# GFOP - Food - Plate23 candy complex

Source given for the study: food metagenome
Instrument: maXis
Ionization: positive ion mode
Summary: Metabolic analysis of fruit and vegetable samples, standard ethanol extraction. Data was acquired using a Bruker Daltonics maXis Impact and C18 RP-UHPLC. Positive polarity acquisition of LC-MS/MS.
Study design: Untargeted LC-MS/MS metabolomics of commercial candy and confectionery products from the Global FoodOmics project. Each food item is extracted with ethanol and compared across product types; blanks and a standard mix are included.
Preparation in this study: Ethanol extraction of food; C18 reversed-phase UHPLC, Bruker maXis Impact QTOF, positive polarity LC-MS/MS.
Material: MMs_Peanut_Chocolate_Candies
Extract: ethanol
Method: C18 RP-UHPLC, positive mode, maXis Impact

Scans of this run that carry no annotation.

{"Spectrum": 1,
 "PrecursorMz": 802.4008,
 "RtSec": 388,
 "mz_array": [140.071, 152.071, 188.094, 337.273, 338.279, 478.294, 538.293, 539.299, 556.301, 557.307, 558.312, 586.318, 604.327, 802.399],
 "intensity_array": [0.090, 0.209, 0.089, 1.000, 0.270, 0.084, 0.240, 0.076, 0.908, 0.411, 0.081, 0.178, 0.092, 0.112]}

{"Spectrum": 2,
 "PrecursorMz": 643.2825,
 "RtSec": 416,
 "mz_array": [122.061, 152.069, 188.091, 206.102, 286.994, 339.290, 340.292, 463.221, 464.225, 540.307, 558.321, 559.320, 606.338, 643.284],
 "intensity_array": [0.107, 0.199, 0.376, 0.123, 0.199, 1.000, 0.202, 0.263, 0.099, 0.150, 0.332, 0.100, 0.092, 0.154]}

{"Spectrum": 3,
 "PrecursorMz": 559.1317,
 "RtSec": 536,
 "mz_array": [223.064, 224.066, 225.059, 226.041, 227.037, 285.012, 286.012, 287.007, 301.056, 356.067, 357.067, 358.076, 365.104, 559.132],
 "intensity_array": [0.043, 0.037, 0.064, 0.041, 0.039, 0.037, 0.032, 0.054, 0.106, 0.050, 0.082, 0.035, 0.032, 1.000]}

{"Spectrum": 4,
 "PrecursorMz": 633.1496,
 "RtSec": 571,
 "mz_array": [223.063, 224.065, 225.043, 285.008, 287.004, 299.063, 300.061, 301.062, 355.073, 356.069, 357.069, 358.068, 361.026, 633.150],
 "intensity_array": [0.118, 0.058, 0.068, 0.047, 0.052, 0.094, 0.048, 0.048, 0.072, 0.086, 0.167, 0.050, 0.077, 1.000]}

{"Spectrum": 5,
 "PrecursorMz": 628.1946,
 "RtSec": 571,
 "mz_array": [223.063, 224.064, 225.045, 281.051, 285.009, 286.007, 299.062, 300.061, 355.071, 356.071, 357.066, 359.029, 371.100, 429.089],
 "intensity_array": [0.743, 0.154, 0.307, 0.130, 0.586, 0.140, 0.626, 0.205, 1.000, 0.510, 0.259, 0.377, 0.286, 0.133]}

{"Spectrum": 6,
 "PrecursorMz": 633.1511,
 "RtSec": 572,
 "mz_array": [223.067, 224.066, 225.054, 285.018, 286.009, 299.058, 301.056, 355.070, 356.068, 357.021, 357.068, 358.070, 633.149],
 "intensity_array": [0.092, 0.048, 0.051, 0.048, 0.052, 0.083, 0.098, 0.061, 0.088, 0.048, 0.139, 0.059, 1.000]}

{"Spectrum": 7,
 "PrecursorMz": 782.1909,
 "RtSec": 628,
 "mz_array": [184.074, 190.899, 285.008, 299.066, 301.064, 355.068, 356.073, 357.065, 358.071, 359.037, 359.068, 360.032, 362.027, 782.189],
 "intensity_array": [0.079, 0.036, 0.051, 0.030, 0.071, 0.088, 0.055, 0.092, 0.041, 0.033, 0.045, 0.034, 0.039, 1.000]}

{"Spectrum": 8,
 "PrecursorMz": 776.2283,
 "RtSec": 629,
 "mz_array": [223.063, 225.045, 285.010, 299.061, 300.062, 355.068, 356.072, 357.069, 359.029, 360.031, 371.100, 372.102, 429.090, 445.120],
 "intensity_array": [0.369, 0.145, 0.283, 0.512, 0.144, 1.000, 0.393, 0.268, 0.436, 0.117, 0.355, 0.148, 0.347, 0.125]}

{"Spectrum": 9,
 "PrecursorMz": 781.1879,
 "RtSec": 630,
 "mz_array": [223.064, 225.041, 285.006, 299.065, 300.061, 301.061, 355.071, 356.070, 357.069, 359.028, 361.024, 371.098, 372.099, 781.188],
 "intensity_array": [0.062, 0.066, 0.045, 0.123, 0.044, 0.053, 0.164, 0.105, 0.129, 0.100, 0.060, 0.056, 0.043, 1.000]}

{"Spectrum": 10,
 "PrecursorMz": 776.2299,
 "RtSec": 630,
 "mz_array": [184.073, 223.063, 281.053, 285.009, 299.061, 300.065, 355.070, 356.073, 357.067, 359.029, 371.101, 372.104, 429.090, 430.087],
 "intensity_array": [0.163, 0.333, 0.131, 0.234, 0.475, 0.166, 1.000, 0.315, 0.236, 0.371, 0.333, 0.126, 0.231, 0.118]}

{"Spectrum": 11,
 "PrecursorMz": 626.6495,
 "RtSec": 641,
 "mz_array": [190.904, 349.969, 393.967, 476.998, 540.004, 541.006, 542.013, 623.031, 624.035, 625.030],
 "intensity_array": [0.078, 0.036, 0.038, 0.044, 0.054, 0.181, 0.064, 1.000, 0.579, 0.072]}

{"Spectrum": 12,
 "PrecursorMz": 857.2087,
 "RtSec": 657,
 "mz_array": [190.903, 223.062, 225.046, 300.068, 355.070, 356.073, 357.067, 360.027, 373.102, 375.087, 853.716, 854.727, 855.206, 857.204],
 "intensity_array": [0.036, 0.047, 0.037, 0.041, 0.053, 0.091, 0.108, 0.042, 0.050, 0.045, 0.059, 0.038, 1.000, 0.657]}

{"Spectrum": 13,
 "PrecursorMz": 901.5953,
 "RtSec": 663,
 "mz_array": [765.496, 823.539, 899.112, 901.597],
 "intensity_array": [0.039, 0.028, 0.027, 1.000]}

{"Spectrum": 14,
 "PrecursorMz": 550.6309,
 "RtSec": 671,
 "mz_array": [549.330, 550.631],
 "intensity_array": [0.040, 1.000]}

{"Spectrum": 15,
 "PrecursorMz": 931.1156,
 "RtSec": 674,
 "mz_array": [341.192, 650.421, 707.449, 765.504, 931.118],
 "intensity_array": [0.034, 0.029, 0.028, 0.032, 1.000]}

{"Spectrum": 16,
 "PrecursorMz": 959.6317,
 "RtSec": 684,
 "mz_array": [200.122, 707.470, 823.536, 957.168, 957.659, 959.637],
 "intensity_array": [0.043, 0.038, 0.038, 0.037, 0.038, 1.000]}

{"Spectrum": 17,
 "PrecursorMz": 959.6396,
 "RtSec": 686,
 "mz_array": [707.454, 765.493, 936.633, 957.648, 959.640],
 "intensity_array": [0.034, 0.048, 0.049, 0.043, 1.000]}

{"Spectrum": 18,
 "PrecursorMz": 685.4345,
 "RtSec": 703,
 "mz_array": [683.434, 685.435],
 "intensity_array": [0.027, 1.000]}

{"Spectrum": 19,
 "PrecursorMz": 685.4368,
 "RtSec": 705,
 "mz_array": [670.787, 685.437],
 "intensity_array": [0.006, 1.000]}

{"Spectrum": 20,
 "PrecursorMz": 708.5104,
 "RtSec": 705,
 "mz_array": [439.206, 495.266, 496.272, 497.271, 551.327, 552.336, 607.394, 608.394, 663.452, 664.458, 665.460, 686.119, 686.456, 706.127],
 "intensity_array": [0.091, 0.565, 0.173, 0.073, 1.000, 0.316, 0.900, 0.412, 0.885, 0.421, 0.088, 0.094, 0.070, 0.073]}

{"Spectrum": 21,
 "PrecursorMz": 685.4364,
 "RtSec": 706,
 "mz_array": [685.436],
 "intensity_array": [1.000]}

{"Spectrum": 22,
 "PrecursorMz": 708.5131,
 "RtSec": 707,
 "mz_array": [439.204, 440.210, 495.266, 496.272, 497.265, 551.328, 552.330, 607.391, 608.392, 609.395, 663.452, 664.457, 665.455, 686.115],
 "intensity_array": [0.076, 0.072, 0.987, 0.290, 0.074, 0.904, 0.437, 1.000, 0.515, 0.088, 0.972, 0.373, 0.088, 0.088]}

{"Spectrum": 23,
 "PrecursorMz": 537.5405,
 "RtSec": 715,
 "mz_array": [281.296, 282.280, 283.282, 284.287, 299.304, 300.311, 535.330, 537.543],
 "intensity_array": [0.179, 1.000, 0.189, 0.026, 0.181, 0.042, 0.020, 0.031]}

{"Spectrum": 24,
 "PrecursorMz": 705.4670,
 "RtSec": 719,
 "mz_array": [551.336, 663.445, 690.467, 690.803, 705.465],
 "intensity_array": [0.066, 0.080, 0.046, 0.067, 1.000]}

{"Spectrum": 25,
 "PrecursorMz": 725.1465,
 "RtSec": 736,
 "mz_array": [685.365, 685.440, 686.437, 709.480, 709.798, 710.143, 721.494, 725.148],
 "intensity_array": [0.063, 0.751, 0.247, 0.064, 0.087, 0.097, 0.050, 1.000]}

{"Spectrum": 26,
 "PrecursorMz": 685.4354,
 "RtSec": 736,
 "mz_array": [158.962, 683.438, 685.437],
 "intensity_array": [0.061, 0.072, 1.000]}

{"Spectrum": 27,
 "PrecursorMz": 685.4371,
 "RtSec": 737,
 "mz_array": [683.434, 685.438],
 "intensity_array": [0.085, 1.000]}

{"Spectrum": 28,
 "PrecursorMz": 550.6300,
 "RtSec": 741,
 "mz_array": [298.347, 547.359, 550.628],
 "intensity_array": [0.051, 0.029, 1.000]}

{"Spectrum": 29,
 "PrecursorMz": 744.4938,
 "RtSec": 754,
 "mz_array": [539.350, 728.833, 742.492, 744.493],
 "intensity_array": [0.054, 0.046, 0.043, 1.000]}
